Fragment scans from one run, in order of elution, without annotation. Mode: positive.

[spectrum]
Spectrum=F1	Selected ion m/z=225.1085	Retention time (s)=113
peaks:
(105.0147 69)
(133.0957 106)
(151.0730 96)
(169.0069 106)
(172.0912 116)
(183.0597 73)
(203.7990 106)
(207.0943 136)
(207.1140 86)
(225.1084 999)

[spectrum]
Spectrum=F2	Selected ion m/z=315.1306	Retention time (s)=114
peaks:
(105.0292 119)
(141.0898 20)
(149.0574 999)
(150.0569 102)
(174.0078 20)
(191.0832 25)
(211.0232 23)
(220.0241 23)
(257.0325 23)
(313.1306 22)

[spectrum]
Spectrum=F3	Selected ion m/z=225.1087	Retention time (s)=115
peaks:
(141.9593 60)
(147.0369 55)
(155.0358 60)
(166.1199 55)
(167.0677 66)
(183.1412 68)
(184.9636 51)
(188.0684 60)
(209.1016 57)
(225.1079 999)

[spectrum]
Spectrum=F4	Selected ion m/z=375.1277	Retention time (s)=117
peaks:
(131.0127 31)
(149.0559 224)
(198.0812 26)
(199.1427 27)
(231.0850 30)
(269.1441 28)
(313.1220 45)
(329.0119 27)
(373.1309 32)
(375.1262 999)

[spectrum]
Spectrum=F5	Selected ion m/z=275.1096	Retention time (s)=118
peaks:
(139.0792 73)
(167.0649 76)
(214.1308 110)
(217.0358 80)
(227.0244 80)
(237.0882 90)
(241.0947 88)
(252.1841 78)
(273.0980 115)
(275.1113 999)

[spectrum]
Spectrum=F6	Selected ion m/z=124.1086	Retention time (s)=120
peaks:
(82.0543 41)
(95.0801 35)
(96.0747 50)
(107.0810 78)
(111.0411 66)
(124.1082 999)

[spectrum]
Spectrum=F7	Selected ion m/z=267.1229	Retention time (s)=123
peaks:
(137.0541 66)
(139.0381 73)
(145.0998 61)
(147.0772 64)
(167.0647 61)
(201.0695 66)
(205.0499 84)
(242.1165 68)
(248.0990 96)
(267.1264 999)

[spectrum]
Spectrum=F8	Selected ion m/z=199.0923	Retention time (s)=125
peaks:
(99.0253 52)
(125.0718 63)
(139.0434 49)
(139.0735 55)
(140.0331 45)
(165.0967 63)
(167.0431 54)
(181.0844 170)
(183.1008 139)
(199.0938 999)

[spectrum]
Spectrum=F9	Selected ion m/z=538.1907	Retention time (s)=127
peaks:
(151.0356 40)
(223.0898 18)
(225.1092 48)
(303.0867 752)
(304.0913 168)
(337.1049 999)
(338.1090 221)
(339.1124 25)
(435.1295 119)
(436.1323 27)

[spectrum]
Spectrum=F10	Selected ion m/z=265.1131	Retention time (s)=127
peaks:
(120.0773 136)
(167.0672 96)
(170.0560 60)
(187.0754 52)
(204.0728 64)
(205.0764 62)
(211.1058 52)
(218.0914 57)
(247.0928 72)
(265.1153 999)

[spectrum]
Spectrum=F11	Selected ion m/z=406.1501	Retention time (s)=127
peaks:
(104.0666 77)
(139.0391 57)
(149.0539 34)
(151.0374 162)
(205.0891 34)
(206.0719 29)
(223.0905 45)
(303.0881 999)
(304.0856 182)
(305.0929 34)

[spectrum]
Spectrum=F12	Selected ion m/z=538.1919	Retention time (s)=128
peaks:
(165.0538 27)
(223.0909 34)
(225.1040 23)
(265.1155 28)
(303.0861 367)
(304.0898 70)
(337.1045 999)
(338.1060 214)
(339.1165 22)
(435.1260 85)

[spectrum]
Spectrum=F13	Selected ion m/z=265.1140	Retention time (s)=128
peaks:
(113.0699 91)
(120.0737 153)
(190.0629 144)
(198.0656 88)
(205.0860 157)
(207.0564 94)
(229.0811 144)
(243.0995 97)
(247.0563 141)
(265.1158 999)

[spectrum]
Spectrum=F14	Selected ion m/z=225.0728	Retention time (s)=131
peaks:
(93.0651 57)
(127.0767 69)
(138.0925 66)
(147.0646 59)
(147.1141 75)
(198.0737 59)
(202.0434 59)
(205.0636 87)
(207.1159 64)
(225.0721 999)

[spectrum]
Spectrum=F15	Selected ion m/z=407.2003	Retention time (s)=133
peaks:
(149.0583 25)
(151.0588 27)
(163.0753 39)
(213.0715 31)
(225.0372 28)
(235.0929 130)
(237.1150 27)
(347.1701 999)
(348.1725 191)
(407.1955 31)

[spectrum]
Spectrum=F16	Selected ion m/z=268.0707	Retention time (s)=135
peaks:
(108.0412 213)
(109.0589 232)
(118.0460 213)
(137.0588 322)
(185.0753 219)
(209.1128 999)
(223.0666 348)
(231.1089 251)
(237.1160 297)
(249.1547 232)

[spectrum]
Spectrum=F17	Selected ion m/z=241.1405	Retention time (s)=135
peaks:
(97.0600 54)
(167.0748 40)
(176.0235 40)
(178.0863 48)
(185.0801 58)
(207.1408 46)
(222.0747 58)
(225.1059 50)
(235.0417 54)
(241.1421 999)

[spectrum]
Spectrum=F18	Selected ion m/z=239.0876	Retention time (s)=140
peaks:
(119.0876 57)
(133.0654 51)
(161.0936 44)
(170.0660 48)
(197.1415 45)
(204.0604 44)
(206.0444 45)
(222.0713 47)
(223.1406 78)
(239.0886 999)

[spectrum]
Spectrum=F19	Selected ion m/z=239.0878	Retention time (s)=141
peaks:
(125.0510 116)
(125.1244 112)
(149.0581 116)
(155.1086 159)
(163.0748 156)
(192.0626 177)
(192.0986 195)
(205.1177 159)
(217.0879 119)
(239.0900 999)

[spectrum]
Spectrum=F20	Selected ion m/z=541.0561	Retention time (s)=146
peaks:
(156.0102 306)
(181.0470 141)
(271.0327 999)
(272.0321 187)
(273.0301 112)
(281.1386 215)
(283.1531 748)
(284.1536 116)
(479.2475 652)
(480.2496 140)

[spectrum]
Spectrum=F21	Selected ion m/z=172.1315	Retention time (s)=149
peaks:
(99.0748 84)
(109.1000 117)
(115.9940 63)
(131.0613 72)
(133.0448 65)
(150.0118 68)
(153.0870 74)
(154.1193 510)
(160.0546 65)
(172.1296 999)

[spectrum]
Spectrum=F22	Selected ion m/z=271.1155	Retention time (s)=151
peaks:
(123.1128 125)
(125.0917 130)
(131.0442 106)
(171.1122 228)
(192.1108 125)
(209.1167 111)
(217.1206 144)
(253.1872 109)
(269.1729 122)
(271.1123 999)

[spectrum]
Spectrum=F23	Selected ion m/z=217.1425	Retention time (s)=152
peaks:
(79.0475 65)
(95.0843 49)
(125.0933 140)
(138.0877 38)
(167.0149 39)
(171.1174 36)
(183.1051 43)
(186.1110 36)
(199.1372 54)
(217.1437 999)

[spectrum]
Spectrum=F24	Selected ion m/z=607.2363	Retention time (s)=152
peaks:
(182.0508 50)
(297.1353 63)
(321.1356 86)
(337.1044 77)
(337.1271 65)
(365.1376 62)
(366.1428 52)
(445.1823 134)
(605.2149 209)
(607.2359 999)

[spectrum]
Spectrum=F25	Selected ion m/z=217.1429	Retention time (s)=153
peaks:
(97.1002 117)
(105.0301 95)
(125.0884 142)
(139.1060 83)
(142.0640 83)
(155.0783 92)
(162.0389 81)
(165.0335 77)
(199.1367 135)
(217.1425 999)

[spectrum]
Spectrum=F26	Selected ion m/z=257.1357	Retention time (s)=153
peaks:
(104.0681 119)
(111.0821 184)
(125.0959 228)
(126.0494 143)
(165.0830 129)
(195.0986 122)
(199.0707 153)
(210.0602 122)
(223.1159 136)
(257.1345 999)

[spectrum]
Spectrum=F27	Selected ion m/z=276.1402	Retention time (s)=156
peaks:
(85.0338 999)
(85.0591 393)
(163.0685 478)
(173.1175 553)
(189.1257 393)
(223.0629 414)
(223.1331 414)
(258.1692 500)
(259.0998 500)
(260.1350 436)

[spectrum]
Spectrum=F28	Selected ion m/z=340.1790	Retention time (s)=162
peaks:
(99.0412 50)
(105.0270 92)
(143.0882 45)
(163.0759 75)
(181.0450 77)
(267.1513 74)
(282.1461 53)
(323.1557 71)
(338.1072 312)
(340.1771 999)

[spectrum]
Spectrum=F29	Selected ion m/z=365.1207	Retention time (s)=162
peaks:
(127.1094 28)
(137.0578 23)
(165.0870 40)
(182.0751 24)
(210.9405 26)
(273.1069 22)
(362.6892 50)
(363.1433 55)
(363.1829 68)
(365.1236 999)

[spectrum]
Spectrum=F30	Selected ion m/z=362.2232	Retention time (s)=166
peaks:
(80.0478 423)
(89.0543 866)
(102.0632 324)
(124.0789 216)
(133.0818 999)
(146.0906 158)
(163.0742 241)
(168.1004 133)
(177.1111 470)
(199.1232 324)

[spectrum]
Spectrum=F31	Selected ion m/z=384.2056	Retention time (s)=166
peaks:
(177.1106 46)
(181.0800 31)
(183.0966 37)
(193.1219 29)
(223.1337 49)
(229.0876 29)
(325.1632 29)
(381.6980 58)
(382.1863 65)
(384.2057 999)

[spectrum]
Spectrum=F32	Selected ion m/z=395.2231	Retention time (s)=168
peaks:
(89.0541 128)
(133.0836 173)
(144.0731 270)
(166.0879 239)
(177.1127 154)
(211.0928 999)
(232.1313 144)
(379.2047 107)
(393.1913 570)
(393.2315 227)

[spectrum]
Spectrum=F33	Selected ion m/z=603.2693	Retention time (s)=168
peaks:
(209.0511 12)
(227.0595 55)
(245.0687 116)
(263.0802 134)
(281.0891 13)
(415.1641 999)
(416.1685 187)
(417.1708 31)
(433.1742 39)
(434.1766 14)

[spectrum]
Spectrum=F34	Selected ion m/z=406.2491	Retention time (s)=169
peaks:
(80.0496 147)
(89.0550 848)
(102.0622 232)
(124.0773 326)
(133.0829 999)
(146.0916 290)
(155.0966 579)
(177.1098 973)
(218.0787 143)
(406.2465 174)

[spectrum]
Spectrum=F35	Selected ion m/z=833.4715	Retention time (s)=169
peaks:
(131.0819 25)
(133.0624 20)
(221.1163 19)
(357.2354 23)
(496.6861 20)
(499.1848 32)
(771.7578 21)
(808.9180 23)
(829.5259 34)
(833.4708 999)

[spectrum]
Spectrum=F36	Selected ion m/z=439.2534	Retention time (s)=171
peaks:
(89.0558 920)
(133.0818 999)
(144.0741 377)
(155.1072 155)
(166.0881 728)
(177.1101 487)
(188.0994 928)
(210.1144 337)
(437.2205 524)
(437.2550 591)

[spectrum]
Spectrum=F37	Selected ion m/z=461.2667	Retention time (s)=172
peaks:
(89.0551 981)
(124.0792 143)
(133.0831 999)
(144.0751 575)
(155.0993 184)
(166.0875 746)
(177.1119 460)
(188.1017 468)
(210.1151 406)
(221.1370 190)

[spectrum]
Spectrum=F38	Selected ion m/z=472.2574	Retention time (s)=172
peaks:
(89.0549 19)
(133.0829 31)
(144.0750 28)
(166.0877 28)
(177.1091 22)
(297.1484 28)
(469.2555 68)
(469.7495 59)
(470.2504 31)
(472.2579 999)

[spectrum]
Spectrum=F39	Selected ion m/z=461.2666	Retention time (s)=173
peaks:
(89.0549 902)
(90.0586 198)
(133.0834 552)
(144.0737 321)
(166.0878 999)
(177.1108 477)
(178.1127 174)
(188.1001 386)
(210.1169 378)
(221.1388 228)

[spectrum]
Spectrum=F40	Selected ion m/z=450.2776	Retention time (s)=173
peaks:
(80.0514 329)
(89.0550 902)
(102.0605 324)
(133.0836 999)
(177.1132 551)
(199.1246 647)
(221.1445 346)
(233.1113 324)
(283.1855 329)
(433.2275 363)

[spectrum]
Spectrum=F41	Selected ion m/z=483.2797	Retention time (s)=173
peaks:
(89.0551 999)
(133.0829 914)
(144.0762 540)
(166.0882 806)
(177.1113 628)
(188.1014 637)
(210.1150 572)
(221.1366 345)
(232.1276 248)
(481.2701 290)

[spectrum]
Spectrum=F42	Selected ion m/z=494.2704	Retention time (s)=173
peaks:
(89.0554 28)
(151.0372 74)
(169.0478 24)
(185.0820 37)
(254.1409 27)
(283.1574 31)
(313.0936 28)
(491.2580 70)
(491.7661 89)
(494.2704 999)

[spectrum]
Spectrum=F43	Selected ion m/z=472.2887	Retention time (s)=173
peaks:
(80.0485 322)
(89.0546 780)
(102.0648 588)
(124.0772 291)
(133.0828 999)
(155.0963 352)
(177.1099 584)
(199.1243 273)
(469.2838 363)
(470.2857 286)

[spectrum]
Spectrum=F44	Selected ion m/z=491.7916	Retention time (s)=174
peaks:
(89.0566 634)
(133.0841 999)
(166.0889 712)
(177.1100 441)
(188.1039 322)
(232.1299 364)
(283.1605 236)
(291.1208 682)
(472.2979 420)
(483.7818 317)

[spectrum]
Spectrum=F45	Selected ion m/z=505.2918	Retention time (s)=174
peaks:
(89.0547 908)
(133.0824 999)
(144.0743 558)
(166.0879 679)
(177.1104 716)
(188.1024 864)
(210.1180 350)
(221.1387 330)
(254.1391 187)
(503.2537 165)

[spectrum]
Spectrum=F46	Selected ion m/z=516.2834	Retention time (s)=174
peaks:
(89.0546 31)
(133.0822 31)
(144.0729 38)
(177.1095 27)
(505.2917 35)
(505.7897 26)
(513.2742 69)
(513.7753 61)
(514.2842 38)
(516.2845 999)

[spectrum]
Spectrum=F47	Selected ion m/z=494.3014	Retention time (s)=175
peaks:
(89.0543 999)
(133.0831 975)
(155.0959 296)
(177.1067 494)
(221.1398 285)
(233.0754 394)
(267.0550 311)
(285.0622 353)
(301.0970 594)
(303.0306 374)

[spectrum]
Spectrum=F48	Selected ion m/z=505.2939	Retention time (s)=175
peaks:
(89.0534 344)
(149.0560 247)
(166.0895 198)
(177.1079 180)
(188.1030 240)
(233.0778 211)
(267.0571 264)
(285.0651 253)
(295.0477 905)
(313.0576 999)

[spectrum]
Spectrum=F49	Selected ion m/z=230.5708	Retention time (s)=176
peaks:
(105.0292 999)
(149.0570 200)
(150.0601 132)
(163.0245 178)
(179.0003 161)
(181.0354 126)
(197.0113 268)
(207.0518 197)
(215.0223 376)
(225.0632 192)

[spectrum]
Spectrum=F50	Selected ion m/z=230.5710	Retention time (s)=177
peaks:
(105.0294 999)
(106.0310 100)
(149.0576 269)
(150.0590 135)
(163.0275 173)
(178.9998 244)
(197.0108 236)
(207.0515 214)
(215.0214 388)
(225.0631 138)

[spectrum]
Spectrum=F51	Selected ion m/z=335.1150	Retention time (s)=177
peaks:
(105.0309 41)
(149.0584 23)
(179.0057 14)
(197.0125 18)
(207.0544 31)
(230.0689 999)
(231.0720 68)
(267.0506 41)
(285.0628 66)
(333.1322 12)

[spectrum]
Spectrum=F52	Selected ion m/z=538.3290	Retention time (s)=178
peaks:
(89.0549 783)
(102.0633 200)
(124.0776 166)
(133.0823 999)
(155.0971 288)
(177.1105 682)
(221.1370 340)
(230.0679 241)
(243.1515 181)
(535.2704 167)

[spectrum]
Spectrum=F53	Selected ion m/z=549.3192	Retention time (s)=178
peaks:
(89.0553 48)
(133.0830 87)
(177.1118 63)
(188.1016 85)
(210.1175 63)
(233.0771 120)
(337.1051 999)
(337.1572 52)
(338.1086 184)
(549.3116 45)

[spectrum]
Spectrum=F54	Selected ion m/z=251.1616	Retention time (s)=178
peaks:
(128.0321 72)
(139.0776 76)
(153.1304 83)
(180.1093 61)
(191.1590 72)
(208.1219 59)
(225.0560 59)
(234.1115 83)
(247.0962 72)
(251.1605 999)

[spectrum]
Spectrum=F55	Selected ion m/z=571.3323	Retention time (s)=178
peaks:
(89.0546 455)
(133.0830 999)
(144.0745 368)
(166.0892 504)
(177.1099 602)
(188.1001 409)
(210.1157 418)
(232.1292 680)
(254.1414 334)
(365.1391 352)

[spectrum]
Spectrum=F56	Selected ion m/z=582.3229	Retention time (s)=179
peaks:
(89.0553 56)
(102.0643 40)
(133.0828 97)
(177.1111 53)
(221.1365 36)
(571.8313 38)
(579.3107 104)
(579.8275 49)
(580.3437 49)
(582.3221 999)

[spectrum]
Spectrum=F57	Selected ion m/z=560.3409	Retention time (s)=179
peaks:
(89.0544 470)
(102.0620 451)
(133.0834 999)
(155.0957 347)
(177.1096 349)
(221.1410 406)
(337.1067 623)
(349.1628 482)
(351.1790 616)
(351.2181 317)

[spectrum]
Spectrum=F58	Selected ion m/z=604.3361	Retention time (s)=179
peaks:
(133.0838 49)
(232.1272 35)
(335.1817 25)
(337.1046 29)
(593.3422 56)
(593.8427 34)
(601.3347 46)
(601.8550 76)
(602.3668 51)
(604.3360 999)

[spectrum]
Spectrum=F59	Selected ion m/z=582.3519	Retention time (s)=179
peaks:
(89.0547 929)
(102.0609 329)
(133.0832 999)
(177.1098 929)
(199.1259 310)
(221.1349 286)
(265.1661 261)
(268.0825 496)
(337.1063 344)
(579.3458 401)

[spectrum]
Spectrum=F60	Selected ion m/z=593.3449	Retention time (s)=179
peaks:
(89.0549 901)
(133.0825 999)
(144.0758 407)
(166.0893 389)
(177.1135 470)
(188.1022 523)
(210.1178 414)
(232.1272 570)
(254.1444 490)
(593.3367 392)

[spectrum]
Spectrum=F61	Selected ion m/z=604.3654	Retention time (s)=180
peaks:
(89.0534 443)
(124.0770 224)
(133.0820 999)
(177.1108 585)
(199.1232 351)
(221.1383 348)
(243.1508 277)
(277.1091 154)
(351.2134 241)
(601.8475 191)

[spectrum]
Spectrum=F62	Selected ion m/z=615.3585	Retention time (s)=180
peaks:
(89.0556 899)
(133.0835 931)
(144.0741 519)
(166.0900 523)
(177.1113 999)
(188.1042 479)
(210.1156 610)
(221.1373 545)
(277.1018 473)
(613.3613 535)

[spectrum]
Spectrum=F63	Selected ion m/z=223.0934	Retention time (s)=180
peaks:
(85.0568 45)
(86.0556 74)
(123.0684 39)
(150.0897 101)
(158.1029 45)
(177.1113 58)
(193.0406 54)
(199.0908 40)
(213.0968 54)
(223.0938 999)

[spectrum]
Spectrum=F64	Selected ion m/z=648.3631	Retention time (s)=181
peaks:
(89.0547 34)
(133.0826 60)
(177.1109 26)
(277.1077 32)
(337.1034 122)
(637.3719 45)
(645.3546 74)
(645.8849 98)
(646.3875 81)
(648.3616 999)

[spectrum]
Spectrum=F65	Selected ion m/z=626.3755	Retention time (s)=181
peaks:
(89.0551 96)
(133.0829 248)
(155.0955 76)
(177.1096 230)
(221.1387 109)
(265.1634 65)
(622.0280 76)
(623.0317 999)
(623.3419 86)
(624.0349 251)

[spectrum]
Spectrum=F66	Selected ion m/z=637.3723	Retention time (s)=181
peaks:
(89.0542 679)
(133.0829 999)
(144.0781 382)
(166.0943 445)
(188.1016 420)
(210.1142 551)
(232.1307 495)
(277.1093 382)
(351.2119 391)
(633.8326 432)

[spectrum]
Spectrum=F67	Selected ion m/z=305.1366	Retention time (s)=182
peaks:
(155.1020 24)
(189.1232 23)
(225.1260 23)
(259.1945 39)
(261.1360 29)
(283.0158 31)
(285.1069 24)
(303.1144 56)
(303.1769 20)
(305.1364 999)

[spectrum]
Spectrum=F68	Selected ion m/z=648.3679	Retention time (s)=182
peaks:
(89.0537 327)
(131.0693 118)
(133.0830 377)
(177.1071 358)
(199.1219 155)
(243.1511 129)
(305.1365 150)
(337.1039 677)
(365.1976 118)
(648.3605 999)

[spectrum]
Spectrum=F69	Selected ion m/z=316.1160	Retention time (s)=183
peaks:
(105.0298 59)
(107.0448 38)
(108.0469 24)
(149.0311 36)
(149.0574 999)
(150.0611 92)
(233.0787 88)
(296.1808 24)
(314.1598 21)
(316.1158 634)

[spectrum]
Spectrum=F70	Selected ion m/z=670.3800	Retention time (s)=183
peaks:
(89.0548 176)
(133.0609 106)
(133.0825 273)
(155.0961 113)
(177.1125 126)
(199.1245 84)
(667.3480 74)
(667.8823 71)
(668.3965 74)
(670.3766 999)

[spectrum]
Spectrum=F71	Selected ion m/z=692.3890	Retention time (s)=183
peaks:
(89.0535 65)
(133.0833 41)
(166.0922 37)
(343.2115 32)
(346.2628 36)
(351.2144 51)
(689.3701 51)
(689.9056 109)
(690.4169 85)
(692.3885 999)

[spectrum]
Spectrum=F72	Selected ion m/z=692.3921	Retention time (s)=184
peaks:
(89.0556 122)
(133.0823 226)
(177.1087 206)
(221.1388 123)
(335.1971 102)
(349.1628 86)
(351.2218 90)
(377.1964 84)
(689.9029 174)
(692.3896 999)

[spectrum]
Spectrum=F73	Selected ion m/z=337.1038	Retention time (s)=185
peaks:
(126.0271 13)
(147.0826 14)
(149.0568 12)
(163.0748 14)
(211.0950 14)
(223.1287 14)
(319.1640 25)
(335.1412 22)
(335.1815 184)
(337.1050 999)

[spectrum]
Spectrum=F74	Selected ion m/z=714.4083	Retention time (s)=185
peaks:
(81.0265 115)
(89.0529 144)
(131.0842 110)
(177.1140 112)
(261.1640 103)
(383.2050 120)
(383.7337 110)
(711.9195 191)
(712.4235 105)
(714.4080 999)

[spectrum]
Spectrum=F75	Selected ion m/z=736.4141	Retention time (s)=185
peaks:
(87.0409 68)
(166.0865 65)
(195.1126 57)
(245.1518 51)
(365.1858 55)
(367.2046 86)
(519.8746 55)
(733.9426 118)
(734.4396 66)
(736.4148 999)

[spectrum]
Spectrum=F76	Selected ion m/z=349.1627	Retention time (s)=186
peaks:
(153.0882 56)
(209.1163 32)
(211.1331 32)
(251.1591 30)
(263.0981 44)
(313.1674 43)
(333.1729 40)
(347.1371 69)
(347.1783 89)
(349.1615 999)

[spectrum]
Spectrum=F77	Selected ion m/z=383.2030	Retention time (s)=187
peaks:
(123.0365 472)
(167.0674 117)
(191.1550 104)
(205.0859 112)
(257.1203 143)
(323.1795 123)
(364.1862 104)
(381.1863 545)
(381.2229 479)
(383.2047 999)

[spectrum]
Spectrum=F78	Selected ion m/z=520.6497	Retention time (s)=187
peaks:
(89.0543 308)
(102.0649 204)
(124.0754 215)
(133.0843 999)
(155.0970 382)
(177.1129 234)
(199.1252 290)
(221.1372 598)
(365.1961 215)
(501.2788 193)

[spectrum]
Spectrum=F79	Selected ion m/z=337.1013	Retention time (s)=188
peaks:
(139.0741 15)
(235.0858 11)
(262.1349 12)
(265.1132 12)
(282.0947 14)
(290.0454 10)
(300.2063 15)
(335.1457 52)
(335.1842 145)
(337.1042 999)

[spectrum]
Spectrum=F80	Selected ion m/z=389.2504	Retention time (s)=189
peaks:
(233.0795 20)
(235.0940 32)
(247.1668 19)
(331.1417 29)
(331.1781 20)
(334.1787 19)
(337.1051 25)
(353.2039 21)
(364.6873 20)
(389.2525 999)

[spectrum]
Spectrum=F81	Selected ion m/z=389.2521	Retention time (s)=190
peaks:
(141.0826 24)
(153.0900 31)
(233.0777 34)
(291.1303 27)
(303.1073 30)
(333.2538 39)
(387.1415 44)
(387.1819 51)
(387.2155 36)
(389.2496 999)

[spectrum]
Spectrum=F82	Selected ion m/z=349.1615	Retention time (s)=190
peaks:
(123.0708 29)
(136.0679 17)
(181.0968 25)
(209.0804 20)
(260.1042 21)
(333.2038 19)
(347.1019 15)
(347.1858 60)
(347.2375 15)
(349.1635 999)

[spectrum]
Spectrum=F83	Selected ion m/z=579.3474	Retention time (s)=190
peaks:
(89.0543 382)
(133.0804 463)
(143.0706 180)
(155.0971 205)
(267.1561 323)
(276.1547 210)
(337.1055 592)
(366.1936 225)
(577.3329 999)
(579.3469 811)

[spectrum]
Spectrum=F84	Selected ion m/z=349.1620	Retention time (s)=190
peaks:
(101.0519 16)
(149.0562 21)
(207.0963 27)
(267.1527 17)
(321.0952 17)
(321.1212 16)
(347.1498 32)
(347.1884 42)
(347.2261 24)
(349.1622 999)

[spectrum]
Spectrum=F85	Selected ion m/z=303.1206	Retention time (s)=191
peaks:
(133.0901 89)
(207.1790 92)
(242.1715 92)
(245.1582 100)
(285.0161 92)
(287.1557 122)
(301.1100 168)
(301.1582 103)
(301.2086 95)
(303.1229 999)

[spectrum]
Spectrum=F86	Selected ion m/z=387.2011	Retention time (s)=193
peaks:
(123.0749 565)
(125.0964 836)
(143.0693 999)
(173.1235 532)
(181.1200 673)
(189.1080 977)
(213.1117 619)
(227.1298 608)
(369.1928 619)
(373.2159 510)

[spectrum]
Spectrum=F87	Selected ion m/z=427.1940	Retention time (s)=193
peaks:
(109.0968 45)
(209.0790 43)
(217.1443 51)
(239.0842 47)
(283.0867 42)
(307.1158 42)
(425.1478 52)
(425.2134 221)
(425.2527 175)
(427.1929 999)

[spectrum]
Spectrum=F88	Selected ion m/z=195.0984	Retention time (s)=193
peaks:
(133.0802 50)
(135.1177 39)
(136.0791 44)
(166.0897 52)
(175.0681 48)
(177.0806 48)
(177.1266 116)
(181.0111 59)
(185.0805 57)
(195.0988 999)

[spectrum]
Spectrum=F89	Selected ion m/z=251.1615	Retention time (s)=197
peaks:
(107.0818 23)
(131.0825 26)
(152.0506 26)
(195.1024 20)
(208.1457 25)
(220.8596 23)
(229.1172 23)
(235.1734 23)
(239.0611 20)
(251.1606 999)

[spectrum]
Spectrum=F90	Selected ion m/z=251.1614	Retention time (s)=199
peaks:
(93.0660 55)
(109.0627 84)
(155.0134 62)
(161.0676 62)
(163.0301 60)
(164.1017 72)
(212.8458 60)
(232.1355 70)
(238.0991 58)
(251.1629 999)

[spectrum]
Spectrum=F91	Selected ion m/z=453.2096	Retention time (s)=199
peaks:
(209.0745 67)
(309.1697 67)
(335.1823 215)
(377.1971 76)
(393.2263 135)
(433.2606 73)
(450.2496 65)
(451.2007 81)
(451.2655 999)
(453.2118 905)

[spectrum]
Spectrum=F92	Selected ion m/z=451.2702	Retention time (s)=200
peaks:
(251.1279 67)
(291.1547 48)
(335.1873 154)
(336.1790 61)
(393.2243 128)
(433.2527 55)
(448.3011 63)
(449.2143 175)
(449.2517 474)
(451.2675 999)

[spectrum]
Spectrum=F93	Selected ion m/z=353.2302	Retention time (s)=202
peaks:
(105.0288 21)
(167.1037 24)
(183.1004 27)
(235.0907 51)
(235.1670 28)
(291.1205 27)
(334.2057 38)
(351.1564 34)
(351.2161 128)
(353.2297 999)

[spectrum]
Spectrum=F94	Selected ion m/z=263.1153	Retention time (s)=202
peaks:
(125.0887 14)
(149.0607 29)
(155.1057 14)
(166.1288 16)
(173.9352 16)
(231.1010 15)
(246.1464 13)
(251.1111 14)
(261.1090 999)
(263.1143 302)

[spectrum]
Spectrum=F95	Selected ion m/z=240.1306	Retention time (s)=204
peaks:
(105.0288 249)
(106.0321 26)
(117.0881 14)
(149.0582 13)
(163.0732 999)
(164.0765 104)

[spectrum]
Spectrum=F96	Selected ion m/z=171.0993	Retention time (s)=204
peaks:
(81.0646 131)
(85.0598 213)
(99.0393 413)
(101.0188 359)
(107.0802 512)
(109.0960 163)
(111.0401 395)
(125.0917 168)
(153.0880 148)
(171.0997 999)

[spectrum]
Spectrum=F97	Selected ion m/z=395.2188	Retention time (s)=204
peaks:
(85.0346 679)
(142.1236 27)
(149.0578 29)
(163.0742 34)
(185.1263 500)
(186.1317 75)
(258.0996 33)
(393.1816 34)
(393.2242 126)
(395.2173 999)

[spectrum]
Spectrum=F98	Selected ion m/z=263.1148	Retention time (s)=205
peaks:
(261.1090 999)
(263.1136 290)

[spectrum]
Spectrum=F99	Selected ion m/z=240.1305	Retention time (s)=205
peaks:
(105.0292 185)
(106.0335 17)
(117.0878 117)
(123.0404 22)
(163.0733 999)
(164.0765 90)

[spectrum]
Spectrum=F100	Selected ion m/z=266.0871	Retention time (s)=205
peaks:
(105.0288 657)
(163.0725 494)
(182.9683 188)
(194.9681 278)
(201.9856 130)
(212.9854 148)
(231.1389 130)
(247.1344 198)
(253.0141 999)
(264.1133 137)

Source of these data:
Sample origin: Homo sapiens
Mass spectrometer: maXis
Sample: material: skin; clinical group: healthy
Project: DrugMetabolism
MassIVE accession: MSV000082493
